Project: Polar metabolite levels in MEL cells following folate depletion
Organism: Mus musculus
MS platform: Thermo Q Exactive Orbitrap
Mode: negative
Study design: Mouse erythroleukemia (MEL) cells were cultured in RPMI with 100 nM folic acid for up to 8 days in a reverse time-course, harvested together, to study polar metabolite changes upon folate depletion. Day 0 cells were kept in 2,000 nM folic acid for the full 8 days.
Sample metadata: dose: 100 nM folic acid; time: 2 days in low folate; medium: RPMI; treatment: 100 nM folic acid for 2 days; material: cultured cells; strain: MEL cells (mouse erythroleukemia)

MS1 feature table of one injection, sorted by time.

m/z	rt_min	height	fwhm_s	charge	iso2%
175.062	7.25	1.2e5	9	-	-
207.052	7.25	1.2e5	74	-	-
344.041	7.25	9.9e4	9	-	-
121.082	7.25	9.8e4	14	-	-
126.020	7.25	9.1e4	14	-	-
233.078	7.25	8.4e4	24	-	-
336.058	7.25	7.9e4	9	-	-
103.040	7.25	7.7e4	11	-	-
349.043	7.25	7.1e4	9	-	-
214.833	7.25	7.0e4	53	-	-
114.981	7.25	6.4e4	76	-	-
128.074	7.25	6.2e4	9	-	-
239.060	7.25	5.6e4	11	-	-
212.835	7.25	5.6e4	20	-	-
246.063	7.25	5.6e4	14	-	-
368.030	7.25	5.5e4	11	-	-
131.072	7.25	5.0e4	69	-	-
280.044	7.25	4.6e4	12	-	-
213.997	7.25	4.5e4	9	-	-
177.035	7.25	3.5e4	14	-	-
241.109	7.25	3.3e4	14	-	-
113.036	7.29	5.1e5	9	-	-
192.034	7.29	5.0e5	11	-	-
136.041	7.29	4.7e5	9	-	-
146.966	7.29	2.7e5	9	-	-
270.102	7.29	1.9e5	85	-	-
187.025	7.29	1.3e5	9	-	-
256.047	7.29	1.0e5	9	-	-
283.079	7.29	1.0e5	38	-	-
183.987	7.29	9.8e4	14	-	-
219.015	7.29	9.6e4	11	-	-
275.998	7.29	9.0e4	9	-	-
367.053	7.29	7.6e4	16	-	-
271.042	7.29	7.4e4	21	-	-
185.094	7.29	7.2e4	9	-	-
279.099	7.29	4.3e4	32	-	-
223.799	7.29	4.1e4	18	-	-
75.009	7.33	4.0e5	11	-	-
114.937	7.33	1.9e5	78	-	-
272.027	7.33	1.2e5	16	-	-
86.033	7.33	5.7e4	62	-	-
408.048	7.33	5.7e4	21	-	-
356.094	7.33	5.3e4	9	-	-
282.085	7.33	4.1e4	9	-	-
131.018	7.33	3.8e4	9	-	-
335.044	7.33	2.9e4	9	-	-
173.057	7.36	6.1e5	11	-	-
187.098	7.36	3.7e5	14	-	-
125.900	7.36	1.8e5	18	-	-
392.037	7.36	1.5e5	27	1	-
164.058	7.36	1.3e5	18	-	-
410.565	7.36	1.2e5	14	-	-
238.095	7.36	9.8e4	16	-	-
384.063	7.36	8.6e4	18	-	-
309.173	7.36	6.5e4	11	-	-
155.047	7.36	6.4e4	11	-	-
151.027	7.36	5.9e4	11	-	-
227.093	7.36	4.3e4	42	-	-
293.116	7.36	3.2e4	9	-	-
102.020	7.40	5.2e5	46	-	-
390.050	7.40	2.0e5	34	-	-
290.100	7.40	1.5e5	14	-	-
240.111	7.40	1.4e5	14	-	-
281.016	7.40	1.3e5	30	-	-
116.935	7.40	9.7e4	83	-	-
88.041	7.40	8.8e4	90	-	-
325.069	7.40	6.7e4	14	-	-
284.268	7.40	6.5e4	46	-	-
125.036	7.40	5.1e4	21	-	-
176.029	7.40	5.0e4	9	-	-
192.040	7.40	4.8e4	9	-	-
353.037	7.40	4.4e4	9	-	-
369.009	7.40	4.3e4	9	-	-
321.067	7.40	3.6e4	11	-	-
163.062	7.40	3.5e4	14	-	-
168.082	7.40	3.1e4	11	-	-
277.145	7.40	3.0e4	9	-	-
391.573	7.44	4.0e5	18	-	-
103.999	7.44	3.2e5	74	-	-
390.038	7.44	3.0e5	23	-	-
373.023	7.44	2.0e5	16	-	-
143.108	7.44	1.4e5	94	-	-
115.053	7.44	1.1e5	16	-	-
389.054	7.44	8.6e4	21	-	-
152.996	7.44	7.4e4	9	-	-
144.002	7.44	6.8e4	16	-	-
372.027	7.44	6.5e4	16	-	-
261.007	7.44	6.1e4	18	-	-
118.999	7.44	5.6e4	16	-	-
232.083	7.44	5.6e4	9	-	-
221.155	7.44	5.6e4	23	-	-
117.056	7.44	4.3e4	25	-	-
216.020	7.44	3.7e4	11	-	-
294.994	7.48	5.8e5	27	-	-
784.157	7.48	4.7e5	18	1	-
96.978	7.48	2.2e5	18	-	-
114.060	7.48	2.2e5	11	-	-
126.905	7.48	1.5e5	11	-	-
293.998	7.48	1.3e5	32	-	-
129.024	7.48	1.2e5	30	-	-
217.017	7.48	1.1e5	32	-	-
142.051	7.48	1.1e5	23	-	-
212.018	7.48	9.8e4	80	-	-
318.933	7.48	8.4e4	9	-	-
239.141	7.48	8.3e4	84	-	-
376.120	7.48	7.1e4	16	-	-
114.089	7.48	6.6e4	14	-	-
112.041	7.48	6.4e4	23	-	-
119.067	7.48	6.0e4	16	-	-
455.099	7.48	5.9e4	14	-	-
114.097	7.48	5.5e4	14	-	-
216.016	7.48	5.5e4	16	-	-
122.025	7.48	5.3e4	69	-	-
113.996	7.48	4.8e4	18	-	-
242.177	7.48	4.5e4	25	-	-
168.051	7.48	4.4e4	11	-	-
113.025	7.48	4.4e4	11	-	-
235.122	7.48	4.3e4	11	-	-
169.088	7.48	4.2e4	16	-	-
156.067	7.48	4.1e4	60	-	-
257.968	7.48	3.3e4	9	-	-
144.067	7.48	3.2e4	9	-	-
213.002	7.52	1.6e5	67	-	-
191.029	7.52	1.5e5	23	-	-
392.074	7.52	1.2e5	18	-	-
171.103	7.52	9.8e4	60	-	-
228.052	7.52	8.9e4	16	-	-
274.094	7.52	8.5e4	11	-	-
230.079	7.52	6.3e4	9	-	-
151.002	7.52	5.9e4	50	-	-
166.958	7.52	5.8e4	69	-	-
118.023	7.52	4.8e4	14	-	-
187.062	7.52	4.8e4	16	-	-
124.041	7.52	4.5e4	16	-	-
147.067	7.52	4.3e4	18	-	-
116.063	7.52	3.9e4	9	-	-
129.059	7.52	3.6e4	11	-	-
163.113	7.52	3.4e4	14	-	-
337.332	7.52	2.9e4	14	-	-
385.053	7.56	1.2e5	69	-	-
114.061	7.56	9.4e4	11	-	-
157.051	7.56	6.1e4	21	-	-
123.057	7.56	4.7e4	11	-	-
159.067	7.56	4.3e4	46	-	-
232.925	7.59	5.7e4	18	-	-
137.987	7.59	5.6e4	16	-	-
134.047	7.59	5.2e4	55	-	-
126.020	7.59	4.4e4	9	-	-
213.078	7.59	4.1e4	9	-	-
423.060	7.59	3.9e4	16	-	-
135.945	7.63	2.1e5	83	-	-
372.972	7.63	1.8e5	71	-	-
351.075	7.63	1.7e5	16	-	-
174.017	7.63	9.3e4	55	-	-
242.042	7.63	8.0e4	14	-	-
354.085	7.63	6.7e4	14	-	-
205.036	7.63	6.3e4	9	-	-
72.970	7.63	5.7e4	64	-	-
371.976	7.63	5.5e4	30	-	-
132.031	7.63	5.1e4	14	-	-
350.079	7.63	5.0e4	9	-	-
400.075	7.63	4.4e4	11	-	-
205.160	7.63	4.3e4	23	-	-
227.093	7.63	4.2e4	14	-	-
99.020	7.63	3.9e4	14	-	-
209.990	7.63	3.8e4	11	-	-
128.980	7.63	3.2e4	11	-	-
190.950	7.63	3.1e4	23	-	-
159.030	7.67	5.7e5	14	-	-
420.146	7.67	4.7e5	30	1	-
186.087	7.67	3.2e5	16	-	-
125.900	7.67	1.4e5	30	-	-
256.992	7.67	9.5e4	71	-	-
191.011	7.67	8.9e4	9	-	-
372.095	7.67	7.1e4	11	-	-
302.137	7.67	6.7e4	11	-	-
376.066	7.67	6.4e4	11	-	-
163.041	7.67	6.0e4	16	-	-
248.974	7.67	5.6e4	23	-	-
383.124	7.67	5.5e4	11	-	-
167.058	7.67	5.4e4	30	-	-
233.155	7.67	4.2e4	14	-	-
393.151	7.67	4.2e4	9	-	-
238.128	7.67	4.1e4	51	-	-
158.083	7.67	4.0e4	23	-	-
102.028	7.67	3.8e4	28	-	-
394.077	7.67	3.6e4	9	-	-
201.078	7.67	3.5e4	23	-	-
184.968	7.67	3.5e4	14	-	-
293.035	7.67	3.3e4	14	-	-
173.043	7.67	3.3e4	11	-	-
204.088	7.71	5.3e5	16	1	-
212.076	7.71	3.4e5	23	-	-
194.992	7.71	2.7e5	69	-	-
261.062	7.71	2.5e5	23	-	-
189.091	7.71	2.4e5	16	-	-
105.936	7.71	1.3e5	62	-	-
336.328	7.71	1.2e5	74	-	-
266.071	7.71	1.1e5	16	-	-
398.059	7.71	8.5e4	76	-	-
